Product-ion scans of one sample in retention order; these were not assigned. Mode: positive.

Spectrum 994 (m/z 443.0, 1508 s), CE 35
- 156.0,"5"
- 178.1,"3"
- 200.0,"32"
- 232.0,"10"
- 234.1,"4"
- 265.0,"26"
- 266.0,"100"
- 323.0,"15"
- 334.2,"3"
- 336.1,"12"
- 384.1,"3"
- 424.5,"3"
- 425.3,"11"
- 426.1,"40"

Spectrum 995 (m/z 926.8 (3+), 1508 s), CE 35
- 513.5,"40"
- 514.5,"7"
- 802.8,"3"
- 814.5,"3"
- 868.7,"15"
- 873.7,"2"
- 874.5,"100"
- 890.8,"4"
- 904.2,"3"
- 908.3,"3"
- 909.2,"3"
- 999.6,"3"
- 1046.3,"4"
- 1054.6,"20"
- 1055.3,"19"
- 1104.9,"9"
- 1125.2,"10"
- 1128.7,"2"
- 1133.6,"34"
- 1134.3,"33"
- 1190.4,"3"
- 1262.5,"3"

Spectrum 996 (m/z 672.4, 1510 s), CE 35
- 212.3,"5"
- 254.3,"4"
- 255.2,"35"
- 270.3,"4"
- 272.2,"17"
- 288.2,"4"
- 368.4,"5"
- 383.2,"4"
- 385.3,"5"
- 454.4,"4"
- 455.3,"3"
- 472.4,"7"
- 571.5,"3"
- 593.5,"5"
- 610.6,"4"
- 611.6,"3"
- 619.6,"3"
- 628.5,"100"
- 637.5,"7"
- 642.5,"7"
- 654.5,"37"
- 655.6,"11"

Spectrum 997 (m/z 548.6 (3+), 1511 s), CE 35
- 199.1,"5"
- 216.0,"11"
- 244.3,"19"
- 345.2,"8"
- 510.3,"6"
- 518.6,"30"
- 530.2,"18"
- 531.2,"41"
- 537.2,"71"
- 538.9,"13"
- 539.7,"6"
- 591.4,"6"
- 600.0,"43"
- 600.6,"14"
- 608.5,"22"
- 650.6,"80"
- 706.0,"23"
- 706.7,"9"
- 715.0,"100"
- 715.6,"42"
- 737.5,"11"
- 772.2,"13"

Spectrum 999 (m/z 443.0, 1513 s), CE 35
- 156.1,"5"
- 178.1,"3"
- 200.0,"34"
- 232.0,"9"
- 234.1,"4"
- 265.0,"29"
- 266.0,"100"
- 323.1,"15"
- 334.0,"3"
- 336.1,"13"
- 384.0,"3"
- 424.3,"2"
- 425.3,"13"
- 426.1,"42"

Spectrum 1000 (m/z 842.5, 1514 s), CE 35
- 254.2,"5"
- 255.3,"11"
- 272.2,"11"
- 353.1,"7"
- 385.3,"7"
- 422.2,"6"
- 436.2,"39"
- 454.2,"18"
- 472.4,"11"
- 513.4,"15"
- 535.3,"21"
- 553.4,"21"
- 571.4,"11"
- 672.5,"5"
- 780.6,"8"
- 798.6,"59"
- 800.7,"6"
- 807.6,"5"
- 812.6,"14"
- 819.9,"6"
- 824.6,"100"
- 825.6,"13"

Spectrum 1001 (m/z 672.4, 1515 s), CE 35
- 212.2,"6"
- 255.2,"36"
- 270.2,"6"
- 272.2,"12"
- 288.2,"4"
- 355.3,"3"
- 368.4,"4"
- 383.3,"4"
- 385.4,"5"
- 454.4,"3"
- 472.4,"5"
- 571.5,"3"
- 593.5,"7"
- 610.6,"3"
- 619.5,"4"
- 628.5,"100"
- 636.5,"3"
- 637.5,"6"
- 638.5,"3"
- 642.5,"6"
- 654.5,"35"
- 655.5,"15"

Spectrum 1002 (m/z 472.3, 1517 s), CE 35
- 140.0,"8"
- 158.1,"10"
- 175.2,"19"
- 212.2,"14"
- 226.2,"3"
- 230.2,"3"
- 244.2,"11"
- 254.5,"13"
- 255.3,"100"
- 272.2,"41"
- 280.4,"5"
- 357.3,"4"
- 385.2,"3"
- 426.3,"4"
- 427.3,"3"
- 436.4,"3"
- 437.3,"3"
- 442.5,"18"
- 454.3,"24"
- 455.3,"17"
- 461.0,"5"
- 463.2,"3"

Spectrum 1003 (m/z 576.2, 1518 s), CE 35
- 199.1,"20"
- 210.1,"31"
- 212.0,"16"
- 227.1,"49"
- 298.1,"89"
- 342.0,"15"
- 395.3,"18"
- 413.2,"68"
- 433.2,"25"
- 442.3,"15"
- 459.2,"17"
- 461.4,"51"
- 479.3,"17"
- 487.3,"23"
- 504.4,"30"
- 530.0,"39"
- 531.2,"39"
- 548.4,"50"
- 557.4,"30"
- 558.3,"100"
- 559.3,"24"
- 561.5,"15"

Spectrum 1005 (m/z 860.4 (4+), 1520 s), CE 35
- 513.4,"11"
- 647.3,"3"
- 734.4,"2"
- 786.9,"7"
- 787.8,"7"
- 791.3,"100"
- 805.4,"6"
- 879.2,"22"
- 883.8,"8"
- 902.9,"13"
- 931.9,"20"
- 955.6,"15"
- 976.5,"4"
- 979.4,"8"
- 1050.1,"2"
- 1054.7,"13"
- 1061.7,"5"
- 1062.3,"3"

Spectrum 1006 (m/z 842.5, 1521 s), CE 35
- 255.2,"13"
- 272.2,"13"
- 282.1,"6"
- 353.1,"8"
- 385.3,"7"
- 436.2,"48"
- 454.3,"16"
- 472.4,"12"
- 513.5,"13"
- 535.3,"25"
- 553.4,"21"
- 571.5,"11"
- 672.5,"8"
- 780.6,"11"
- 798.0,"7"
- 798.6,"68"
- 807.6,"6"
- 812.6,"17"
- 819.9,"8"
- 823.9,"15"
- 824.7,"100"
- 825.6,"17"

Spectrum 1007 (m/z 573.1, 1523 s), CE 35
- 178.1,"5"
- 193.0,"2"
- 210.0,"100"
- 255.1,"3"
- 383.0,"6"
- 403.2,"3"
- 404.1,"5"
- 421.1,"5"
- 459.0,"21"
- 475.2,"3"
- 538.2,"2"
- 554.3,"10"
- 555.3,"24"
- 556.1,"47"

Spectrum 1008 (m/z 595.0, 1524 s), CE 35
- 200.1,"5"
- 232.0,"16"
- 234.1,"2"
- 265.0,"13"
- 266.0,"65"
- 320.2,"2"
- 352.1,"39"
- 384.1,"5"
- 386.0,"19"
- 418.0,"100"
- 419.0,"4"
- 443.1,"4"
- 444.2,"3"
- 472.1,"16"
- 473.1,"17"
- 475.0,"48"
- 488.2,"8"
- 561.2,"3"
- 576.2,"5"
- 577.3,"14"
- 578.2,"30"

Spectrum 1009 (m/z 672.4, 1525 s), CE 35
- 212.2,"5"
- 255.2,"39"
- 270.2,"6"
- 272.2,"12"
- 368.3,"4"
- 383.2,"3"
- 385.3,"5"
- 454.3,"4"
- 455.4,"3"
- 472.4,"8"
- 571.5,"3"
- 593.6,"5"
- 610.6,"6"
- 611.6,"3"
- 619.5,"3"
- 628.5,"100"
- 637.5,"8"
- 638.6,"3"
- 642.5,"9"
- 654.0,"5"
- 654.6,"29"
- 655.5,"15"

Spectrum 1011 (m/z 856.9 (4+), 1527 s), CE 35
- 513.4,"11"
- 647.4,"4"
- 734.4,"2"
- 783.3,"6"
- 787.1,"6"
- 787.8,"100"
- 788.9,"5"
- 805.4,"7"
- 874.5,"21"
- 879.1,"10"
- 898.1,"14"
- 927.1,"27"
- 950.8,"18"
- 971.8,"4"
- 974.5,"10"
- 1017.4,"2"
- 1049.9,"15"
- 1054.6,"4"
- 1055.2,"3"
- 1090.3,"2"
- 1133.9,"4"
- 1169.4,"3"

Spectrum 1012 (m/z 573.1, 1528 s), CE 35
- 178.1,"6"
- 193.0,"3"
- 210.0,"100"
- 255.1,"3"
- 383.1,"3"
- 403.1,"2"
- 404.1,"5"
- 421.2,"5"
- 459.0,"12"
- 538.1,"2"
- 554.9,"20"
- 556.0,"51"

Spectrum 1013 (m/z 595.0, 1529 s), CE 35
- 200.0,"3"
- 232.0,"14"
- 265.0,"13"
- 266.0,"65"
- 352.1,"40"
- 384.1,"4"
- 385.3,"2"
- 386.2,"12"
- 418.0,"100"
- 418.9,"3"
- 443.1,"4"
- 472.1,"15"
- 473.1,"6"
- 475.1,"39"
- 488.1,"7"
- 561.0,"3"
- 576.4,"4"
- 577.3,"12"
- 578.2,"27"

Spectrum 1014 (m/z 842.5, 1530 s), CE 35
- 255.2,"16"
- 272.2,"19"
- 353.2,"9"
- 368.3,"7"
- 385.4,"8"
- 436.2,"54"
- 454.3,"21"
- 472.3,"13"
- 508.3,"8"
- 513.4,"19"
- 535.3,"32"
- 553.4,"24"
- 571.6,"15"
- 672.7,"7"
- 780.7,"12"
- 798.7,"85"
- 807.7,"8"
- 812.7,"14"
- 819.7,"8"
- 824.1,"28"
- 824.8,"100"
- 825.6,"20"

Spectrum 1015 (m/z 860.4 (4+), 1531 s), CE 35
- 513.4,"11"
- 514.5,"2"
- 786.7,"7"
- 787.7,"5"
- 791.2,"100"
- 792.2,"3"
- 805.4,"5"
- 879.1,"19"
- 883.7,"7"
- 898.0,"3"
- 902.4,"3"
- 903.1,"7"
- 927.2,"6"
- 931.9,"15"
- 950.9,"4"
- 955.7,"9"
- 974.7,"3"
- 976.6,"4"
- 979.3,"6"
- 1054.7,"14"
- 1061.5,"3"
- 1062.3,"3"

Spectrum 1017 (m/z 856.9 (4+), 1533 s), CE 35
- 513.4,"10"
- 647.3,"3"
- 783.4,"5"
- 787.1,"3"
- 787.8,"100"
- 805.4,"6"
- 874.6,"17"
- 879.2,"8"
- 898.2,"12"
- 927.3,"19"
- 950.5,"5"
- 951.1,"10"
- 971.8,"3"
- 974.6,"8"
- 1050.0,"13"
- 1054.8,"5"
- 1133.9,"3"

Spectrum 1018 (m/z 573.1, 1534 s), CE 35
- 178.0,"5"
- 193.0,"2"
- 210.0,"100"
- 255.2,"2"
- 383.0,"2"
- 403.1,"2"
- 404.0,"5"
- 421.0,"5"
- 459.0,"8"
- 538.2,"2"
- 554.4,"5"
- 555.3,"19"
- 556.1,"50"

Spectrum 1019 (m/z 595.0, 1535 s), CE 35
- 200.1,"4"
- 232.0,"16"
- 234.0,"2"
- 265.1,"15"
- 266.1,"65"
- 352.1,"42"
- 384.2,"4"
- 386.1,"15"
- 418.0,"100"
- 419.0,"2"
- 443.0,"4"
- 472.1,"16"
- 473.1,"3"
- 475.1,"44"
- 488.1,"9"
- 561.0,"3"
- 576.4,"4"
- 577.4,"11"
- 578.2,"26"

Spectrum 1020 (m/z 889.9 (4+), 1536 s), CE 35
- 513.4,"10"
- 787.8,"83"
- 805.5,"9"
- 820.2,"6"
- 820.9,"59"
- 852.9,"6"
- 856.5,"7"
- 857.3,"100"
- 871.8,"8"
- 872.4,"7"
- 873.2,"13"
- 874.5,"37"
- 918.6,"27"
- 927.3,"19"
- 942.0,"5"
- 951.0,"11"
- 971.5,"17"
- 974.5,"6"
- 994.8,"6"
- 1050.0,"13"
- 1054.8,"6"
- 1094.0,"10"

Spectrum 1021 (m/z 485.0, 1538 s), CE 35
- 200.0,"3"
- 232.1,"8"
- 266.0,"4"
- 288.1,"4"
- 308.1,"4"
- 336.1,"16"
- 351.1,"2"
- 366.0,"2"
- 369.1,"3"
- 379.1,"12"
- 425.1,"100"
- 466.4,"4"
- 467.3,"5"
- 468.2,"4"

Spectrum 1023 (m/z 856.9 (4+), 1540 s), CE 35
- 513.4,"10"
- 647.4,"3"
- 783.4,"5"
- 787.9,"100"
- 805.4,"6"
- 874.6,"17"
- 879.2,"7"
- 898.1,"8"
- 898.7,"3"
- 927.2,"18"
- 951.0,"13"
- 971.9,"3"
- 974.6,"9"
- 1050.0,"12"
- 1054.9,"5"

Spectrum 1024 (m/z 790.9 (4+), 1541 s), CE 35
- 513.4,"60"
- 514.5,"10"
- 873.3,"10"
- 874.5,"38"
- 877.9,"6"
- 879.2,"100"
- 883.4,"19"
- 884.1,"31"
- 898.1,"9"
- 903.0,"14"
- 927.2,"10"
- 931.8,"17"
- 955.6,"12"
- 974.2,"7"
- 974.8,"12"
- 979.3,"29"
- 1054.5,"9"
- 1055.2,"7"
- 1061.6,"17"
- 1062.3,"16"
- 1140.9,"7"
- 1212.1,"9"

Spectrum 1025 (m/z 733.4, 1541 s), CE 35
- 226.1,"9"
- 244.2,"43"
- 245.2,"19"
- 262.1,"46"
- 318.2,"4"
- 342.1,"10"
- 357.2,"17"
- 359.1,"23"
- 360.2,"8"
- 377.2,"100"
- 444.4,"4"
- 445.4,"5"
- 462.3,"13"
- 472.4,"13"
- 490.3,"27"
- 619.4,"4"
- 635.0,"20"
- 688.5,"4"
- 698.4,"5"
- 714.7,"3"
- 715.9,"26"
- 716.6,"50"

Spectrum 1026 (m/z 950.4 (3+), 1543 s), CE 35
- 513.4,"65"
- 514.4,"8"
- 814.5,"5"
- 868.6,"13"
- 874.5,"93"
- 898.2,"19"
- 933.4,"8"
- 939.0,"5"
- 1046.2,"6"
- 1054.6,"15"
- 1055.2,"18"
- 1090.3,"8"
- 1104.7,"9"
- 1105.3,"9"
- 1111.8,"7"
- 1160.1,"6"
- 1160.8,"18"
- 1161.6,"5"
- 1169.4,"100"
- 1170.2,"15"
- 1310.7,"5"
- 1311.3,"9"

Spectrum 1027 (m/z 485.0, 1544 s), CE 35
- 200.2,"2"
- 232.1,"8"
- 265.0,"2"
- 266.1,"5"
- 288.1,"4"
- 308.1,"3"
- 336.1,"16"
- 351.2,"3"
- 366.1,"3"
- 369.2,"3"
- 379.2,"12"
- 425.1,"100"
- 466.3,"3"
- 467.2,"5"
- 468.2,"4"

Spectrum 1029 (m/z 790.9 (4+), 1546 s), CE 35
- 438.2,"5"
- 509.3,"5"
- 513.4,"50"
- 514.4,"9"
- 873.4,"8"
- 874.5,"21"
- 877.8,"6"
- 879.2,"100"
- 883.8,"41"
- 902.8,"14"
- 931.9,"19"
- 950.9,"5"
- 955.6,"12"
- 974.6,"12"
- 979.3,"26"
- 1022.3,"5"
- 1054.8,"8"
- 1061.5,"13"
- 1062.3,"18"
- 1140.8,"6"
- 1204.9,"6"
- 1211.9,"7"

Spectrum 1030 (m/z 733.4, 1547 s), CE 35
- 226.3,"11"
- 234.1,"7"
- 244.2,"53"
- 245.2,"27"
- 262.1,"50"
- 318.1,"4"
- 342.2,"11"
- 357.3,"19"
- 359.1,"21"
- 360.1,"9"
- 376.6,"8"
- 377.3,"100"
- 462.2,"15"
- 472.3,"12"
- 473.2,"5"
- 490.3,"31"
- 619.4,"4"
- 635.0,"20"
- 698.5,"8"
- 714.7,"4"
- 715.9,"35"
- 716.5,"51"

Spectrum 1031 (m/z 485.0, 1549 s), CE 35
- 200.1,"3"
- 232.1,"9"
- 265.1,"2"
- 266.2,"4"
- 288.2,"4"
- 308.1,"3"
- 336.0,"16"
- 349.1,"2"
- 351.1,"2"
- 369.1,"3"
- 379.0,"13"
- 425.1,"100"
- 466.2,"3"
- 467.2,"5"
- 468.2,"3"

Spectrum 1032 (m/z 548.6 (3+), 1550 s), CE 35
- 178.1,"5"
- 216.2,"7"
- 244.2,"13"
- 429.2,"5"
- 438.2,"4"
- 503.1,"4"
- 509.6,"5"
- 510.5,"7"
- 513.0,"4"
- 518.6,"21"
- 530.3,"15"
- 531.2,"23"
- 537.2,"56"
- 539.1,"12"
- 600.1,"44"
- 608.5,"18"
- 650.6,"57"
- 706.0,"20"
- 706.6,"9"
- 715.2,"100"
- 737.4,"7"
- 772.2,"9"

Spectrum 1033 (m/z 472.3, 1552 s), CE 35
- 140.1,"7"
- 158.1,"10"
- 175.2,"21"
- 212.1,"15"
- 226.2,"2"
- 244.3,"12"
- 254.3,"13"
- 255.1,"100"
- 272.2,"45"
- 280.2,"5"
- 324.2,"3"
- 357.4,"3"
- 385.3,"3"
- 393.4,"3"
- 426.2,"4"
- 430.4,"3"
- 436.3,"4"
- 437.3,"4"
- 442.4,"19"
- 453.5,"3"
- 454.4,"28"
- 455.3,"13"

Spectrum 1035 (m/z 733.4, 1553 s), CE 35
- 226.1,"11"
- 234.2,"5"
- 244.1,"58"
- 245.1,"29"
- 262.1,"53"
- 342.1,"12"
- 357.3,"21"
- 359.2,"23"
- 360.2,"9"
- 376.5,"6"
- 377.2,"100"
- 462.3,"15"
- 472.4,"14"
- 473.3,"7"
- 490.2,"34"
- 587.5,"5"
- 619.3,"4"
- 635.0,"25"
- 698.4,"11"
- 714.9,"5"
- 715.8,"24"
- 716.5,"69"

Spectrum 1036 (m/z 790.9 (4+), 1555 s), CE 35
- 298.1,"5"
- 509.2,"7"
- 513.4,"55"
- 514.5,"10"
- 741.8,"6"
- 873.6,"8"
- 874.5,"32"
- 878.3,"7"
- 879.2,"100"
- 883.3,"6"
- 884.0,"37"
- 902.7,"13"
- 927.2,"9"
- 931.9,"23"
- 955.5,"11"
- 974.6,"16"
- 979.3,"30"
- 1054.8,"11"
- 1061.5,"12"
- 1062.2,"20"
- 1205.0,"6"
- 1318.2,"7"

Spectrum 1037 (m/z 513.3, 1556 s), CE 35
- 155.1,"9"
- 175.1,"30"
- 186.1,"5"
- 240.0,"4"
- 255.2,"7"
- 268.1,"32"
- 302.1,"4"
- 311.2,"33"
- 326.3,"7"
- 338.4,"7"
- 339.3,"37"
- 356.2,"14"
- 381.4,"5"
- 416.4,"8"
- 435.4,"4"
- 451.4,"6"
- 453.3,"34"
- 461.3,"4"
- 478.3,"7"
- 479.4,"20"
- 495.4,"60"
- 496.4,"100"

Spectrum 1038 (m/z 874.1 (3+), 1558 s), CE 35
- 513.5,"97"
- 514.6,"21"
- 628.8,"7"
- 802.8,"13"
- 804.0,"35"
- 805.0,"10"
- 807.5,"6"
- 814.6,"9"
- 856.0,"10"
- 856.9,"6"
- 904.3,"6"
- 997.4,"7"
- 999.6,"8"
- 1036.9,"6"
- 1046.0,"32"
- 1046.9,"8"
- 1054.5,"88"
- 1055.2,"100"
- 1104.7,"8"
- 1105.4,"9"
- 1128.7,"7"
- 1236.7,"7"

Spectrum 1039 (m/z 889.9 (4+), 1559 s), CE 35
- 513.4,"11"
- 647.4,"6"
- 787.2,"6"
- 787.9,"81"
- 805.5,"10"
- 820.2,"12"
- 820.8,"66"
- 856.7,"6"
- 857.3,"100"
- 872.2,"8"
- 872.9,"17"
- 874.0,"21"
- 874.8,"23"
- 898.2,"6"
- 918.2,"15"
- 918.9,"18"
- 927.2,"19"
- 951.1,"9"
- 971.2,"15"
- 974.6,"7"
- 994.9,"10"
- 1050.0,"9"

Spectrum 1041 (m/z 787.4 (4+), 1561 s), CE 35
- 298.1,"7"
- 438.2,"8"
- 509.2,"10"
- 513.5,"69"
- 514.5,"14"
- 737.1,"9"
- 868.8,"12"
- 873.5,"12"
- 874.5,"100"
- 875.1,"43"
- 879.0,"40"
- 879.7,"21"
- 898.0,"9"
- 898.7,"16"
- 927.3,"26"
- 951.1,"12"
- 974.8,"41"
- 1054.6,"18"
- 1055.5,"36"
- 1105.2,"6"
- 1134.2,"7"
- 1205.6,"12"

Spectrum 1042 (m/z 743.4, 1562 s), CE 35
- 254.1,"4"
- 255.2,"24"
- 272.2,"14"
- 320.1,"19"
- 326.0,"4"
- 337.3,"11"
- 341.2,"3"
- 355.2,"4"
- 368.4,"4"
- 385.5,"6"
- 436.2,"17"
- 454.3,"13"
- 472.4,"8"
- 571.6,"5"
- 664.5,"5"
- 681.5,"6"
- 699.5,"51"
- 707.6,"7"
- 708.5,"5"
- 713.7,"9"
- 725.5,"100"
- 726.6,"13"

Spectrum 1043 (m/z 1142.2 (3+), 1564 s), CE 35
- 513.4,"46"
- 514.5,"8"
- 805.4,"7"
- 1044.1,"13"
- 1050.0,"100"
- 1105.0,"7"
- 1124.8,"7"
- 1262.6,"4"
- 1302.4,"6"
- 1311.1,"87"
- 1311.9,"14"
- 1317.8,"20"
- 1318.5,"21"
- 1346.5,"12"
- 1347.3,"4"
- 1389.8,"8"
- 1390.5,"14"
- 1425.5,"8"
- 1448.6,"8"
- 1457.1,"66"
- 1457.8,"22"
- 1461.2,"4"

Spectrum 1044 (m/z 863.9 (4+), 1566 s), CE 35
- 513.4,"15"
- 708.5,"5"
- 787.6,"27"
- 789.3,"5"
- 790.2,"6"
- 791.1,"5"
- 793.8,"20"
- 794.7,"100"
- 845.3,"5"
- 846.5,"16"
- 883.8,"22"
- 888.4,"11"
- 907.4,"9"
- 932.0,"6"
- 936.4,"14"
- 955.5,"6"
- 960.2,"12"
- 979.4,"5"
- 983.8,"7"
- 1049.8,"10"
- 1055.0,"4"
- 1059.2,"11"

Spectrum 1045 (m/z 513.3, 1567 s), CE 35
- 155.1,"10"
- 175.2,"33"
- 186.1,"4"
- 246.2,"4"
- 255.3,"8"
- 268.1,"35"
- 311.2,"36"
- 326.3,"9"
- 338.4,"9"
- 339.3,"41"
- 356.3,"11"
- 357.4,"5"
- 359.4,"4"
- 381.3,"6"
- 416.4,"8"
- 435.3,"4"
- 451.2,"7"
- 453.4,"30"
- 478.5,"10"
- 479.4,"21"
- 495.4,"60"
- 496.4,"100"

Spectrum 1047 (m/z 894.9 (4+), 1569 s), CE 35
- 513.4,"11"
- 647.3,"3"
- 787.8,"5"
- 805.4,"7"
- 821.5,"6"
- 825.2,"6"
- 825.8,"100"
- 925.2,"53"
- 929.9,"9"
- 948.9,"13"
- 977.9,"25"
- 1001.6,"17"
- 1022.8,"3"
- 1025.3,"8"
- 1100.7,"13"
- 1130.8,"9"
- 1131.7,"2"
- 1209.9,"3"
- 1245.4,"2"

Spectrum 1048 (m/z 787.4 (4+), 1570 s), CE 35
- 298.1,"8"
- 509.3,"7"
- 513.4,"65"
- 514.4,"10"
- 694.4,"7"
- 737.1,"6"
- 769.3,"6"
- 814.5,"6"
- 868.5,"6"
- 874.4,"100"
- 875.0,"23"
- 879.1,"41"
- 879.7,"11"
- 898.2,"19"
- 927.2,"28"
- 950.9,"13"
- 974.6,"33"
- 1054.6,"25"
- 1055.3,"26"
- 1104.9,"7"
- 1133.9,"10"
- 1205.0,"13"

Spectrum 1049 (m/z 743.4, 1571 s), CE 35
- 254.1,"4"
- 255.2,"28"
- 272.3,"15"
- 320.2,"17"
- 337.0,"14"
- 341.3,"5"
- 355.1,"7"
- 368.3,"5"
- 385.4,"6"
- 436.1,"16"
- 454.3,"12"
- 472.3,"8"
- 571.5,"5"
- 654.5,"4"
- 664.5,"6"
- 681.4,"7"
- 699.5,"55"
- 707.4,"5"
- 708.4,"5"
- 713.6,"9"
- 725.5,"100"
- 726.5,"14"

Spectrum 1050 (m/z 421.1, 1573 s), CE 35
- 178.0,"2"
- 181.1,"4"
- 210.0,"100"
- 262.9,"2"
- 274.2,"2"
- 386.1,"2"
- 402.3,"4"
- 403.1,"22"
- 404.2,"33"

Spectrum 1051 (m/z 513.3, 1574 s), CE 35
- 155.0,"8"
- 175.2,"30"
- 255.3,"7"
- 268.1,"34"
- 311.2,"42"
- 326.3,"8"
- 338.3,"6"
- 339.3,"38"
- 356.3,"15"
- 381.3,"6"
- 416.3,"10"
- 451.4,"7"
- 453.5,"33"
- 467.2,"5"
- 468.1,"6"
- 477.2,"6"
- 478.4,"10"
- 479.4,"25"
- 494.6,"10"
- 495.5,"78"
- 496.4,"100"
- 503.7,"7"

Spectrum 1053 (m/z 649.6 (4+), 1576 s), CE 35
- 593.2,"8"
- 634.8,"2"
- 784.6,"5"
- 790.6,"100"

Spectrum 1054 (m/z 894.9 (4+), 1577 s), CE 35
- 513.5,"10"
- 647.4,"3"
- 787.5,"5"
- 791.8,"4"
- 805.5,"8"
- 821.4,"5"
- 824.3,"2"
- 825.7,"100"
- 861.3,"4"
- 862.1,"3"
- 919.2,"3"
- 925.1,"53"
- 929.8,"8"
- 948.8,"14"
- 977.7,"18"
- 978.4,"3"
- 1001.5,"18"
- 1022.6,"4"
- 1025.1,"10"
- 1100.6,"14"
- 1130.9,"10"
- 1245.4,"2"

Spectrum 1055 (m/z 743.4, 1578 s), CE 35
- 254.2,"5"
- 255.2,"26"
- 272.3,"14"
- 320.2,"22"
- 337.1,"16"
- 341.3,"5"
- 355.3,"5"
- 368.3,"4"
- 385.3,"6"
- 436.2,"19"
- 454.3,"13"
- 472.3,"9"
- 571.5,"6"
- 664.6,"7"
- 681.5,"7"
- 699.6,"57"
- 707.5,"6"
- 708.6,"4"
- 713.5,"9"
- 724.9,"12"
- 725.6,"100"
- 726.5,"16"

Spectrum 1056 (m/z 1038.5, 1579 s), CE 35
- 473.4,"14"
- 574.2,"6"
- 593.5,"7"
- 602.5,"15"
- 611.4,"7"
- 646.6,"6"
- 697.3,"11"
- 698.3,"7"
- 715.4,"44"
- 780.6,"8"
- 781.5,"12"
- 798.5,"28"
- 799.4,"9"
- 816.5,"59"
- 855.6,"13"
- 873.6,"35"
- 924.8,"7"
- 1002.5,"15"
- 1003.6,"14"
- 1019.8,"10"
- 1020.7,"71"
- 1021.6,"100"

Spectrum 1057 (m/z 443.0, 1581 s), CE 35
- 156.1,"7"
- 178.0,"4"
- 200.0,"36"
- 232.0,"13"
- 234.2,"4"
- 265.0,"30"
- 266.0,"100"
- 267.0,"3"
- 308.1,"3"
- 309.0,"3"
- 310.0,"4"
- 323.0,"18"
- 336.2,"14"
- 351.1,"3"
- 352.1,"6"
- 384.1,"6"
- 408.3,"3"
- 424.3,"18"
- 425.2,"25"
- 426.1,"44"
- 427.1,"3"
- 433.7,"5"

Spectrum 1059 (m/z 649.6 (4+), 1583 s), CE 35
- 593.2,"8"
- 625.1,"3"
- 784.6,"6"
- 790.5,"100"

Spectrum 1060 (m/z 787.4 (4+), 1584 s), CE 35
- 298.1,"8"
- 438.2,"6"
- 509.3,"9"
- 513.4,"61"
- 514.4,"10"
- 527.3,"6"
- 737.1,"8"
- 769.4,"8"
- 868.6,"12"
- 874.0,"24"
- 874.6,"100"
- 879.2,"53"
- 898.1,"24"
- 927.2,"24"
- 950.9,"12"
- 974.7,"39"
- 1054.9,"42"
- 1055.7,"8"
- 1105.1,"8"
- 1133.9,"10"
- 1205.1,"12"
- 1311.5,"6"

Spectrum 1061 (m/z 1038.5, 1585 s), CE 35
- 473.2,"13"
- 574.3,"6"
- 602.4,"11"
- 611.5,"6"
- 646.4,"6"
- 694.3,"6"
- 697.4,"8"
- 698.4,"7"
- 712.4,"8"
- 715.4,"38"
- 780.5,"8"
- 781.5,"10"
- 798.5,"30"
- 816.5,"53"
- 855.5,"11"
- 873.5,"26"
- 924.6,"10"
- 1002.5,"16"
- 1003.7,"15"
- 1019.9,"15"
- 1020.7,"54"
- 1021.7,"100"

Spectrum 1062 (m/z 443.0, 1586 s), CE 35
- 156.0,"5"
- 178.1,"4"
- 200.1,"33"
- 232.0,"10"
- 233.9,"4"
- 265.0,"27"
- 266.0,"100"
- 267.1,"3"
- 308.1,"4"
- 310.2,"2"
- 323.0,"15"
- 334.1,"2"
- 336.2,"12"
- 351.0,"3"
- 352.0,"4"
- 384.1,"4"
- 408.2,"3"
- 423.2,"3"
- 424.2,"16"
- 425.1,"24"
- 426.1,"45"
- 433.3,"2"

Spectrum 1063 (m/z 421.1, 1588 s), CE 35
- 147.2,"3"
- 148.1,"2"
- 181.0,"10"
- 210.0,"100"
- 246.0,"2"
- 263.1,"3"
- 273.9,"5"
- 292.3,"2"
- 375.9,"2"
- 402.6,"13"
- 403.3,"32"
- 404.1,"32"
- 411.7,"4"

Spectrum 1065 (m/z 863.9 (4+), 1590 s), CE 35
- 513.4,"12"
- 787.4,"2"
- 790.3,"7"
- 794.2,"19"
- 794.8,"100"
- 805.4,"5"
- 833.5,"3"
- 874.4,"3"
- 883.8,"20"
- 888.5,"9"
- 898.0,"6"
- 907.4,"9"
- 927.0,"11"
- 936.5,"12"
- 950.8,"9"
- 960.1,"10"
- 974.5,"6"
- 981.1,"4"
- 983.9,"6"
- 1059.2,"14"
- 1068.6,"3"
- 1069.3,"3"

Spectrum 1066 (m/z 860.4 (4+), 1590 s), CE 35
- 513.4,"10"
- 514.5,"2"
- 786.8,"5"
- 788.1,"3"
- 791.3,"100"
- 805.5,"4"
- 819.4,"2"
- 879.0,"11"
- 879.7,"4"
- 883.9,"7"
- 898.3,"4"
- 902.9,"9"
- 927.3,"8"
- 931.9,"12"
- 951.0,"5"
- 955.6,"10"
- 974.6,"4"
- 976.4,"3"
- 979.1,"5"
- 1054.5,"10"
- 1055.1,"5"
- 1061.9,"4"

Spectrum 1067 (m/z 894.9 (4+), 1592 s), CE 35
- 513.4,"11"
- 514.5,"2"
- 647.4,"3"
- 787.4,"3"
- 805.4,"6"
- 821.4,"8"
- 825.8,"100"
- 826.8,"2"
- 861.3,"4"
- 925.2,"50"
- 929.7,"8"
- 930.4,"2"
- 948.9,"10"
- 977.9,"22"
- 1001.0,"2"
- 1001.7,"14"
- 1022.4,"3"
- 1025.1,"6"
- 1100.8,"14"
- 1130.6,"5"
- 1131.3,"6"

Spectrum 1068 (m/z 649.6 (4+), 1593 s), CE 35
- 375.4,"3"
- 435.0,"2"
- 438.3,"3"
- 440.1,"3"
- 584.6,"2"
- 593.0,"10"
- 605.4,"5"
- 608.5,"3"
- 611.2,"2"
- 612.8,"3"
- 614.6,"4"
- 625.2,"4"
- 628.6,"3"
- 631.4,"23"
- 632.5,"10"
- 634.7,"5"
- 784.5,"4"
- 790.5,"100"
- 823.0,"4"
- 850.6,"4"
- 1016.0,"2"
- 1072.2,"5"

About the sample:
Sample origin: Homo sapiens
Acquired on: Thermo LTQ XL
Material: sweat
Fraction: gel slice L
Method: gel loaded with 2ug_Protein
Treatment: exercise on treadmill
This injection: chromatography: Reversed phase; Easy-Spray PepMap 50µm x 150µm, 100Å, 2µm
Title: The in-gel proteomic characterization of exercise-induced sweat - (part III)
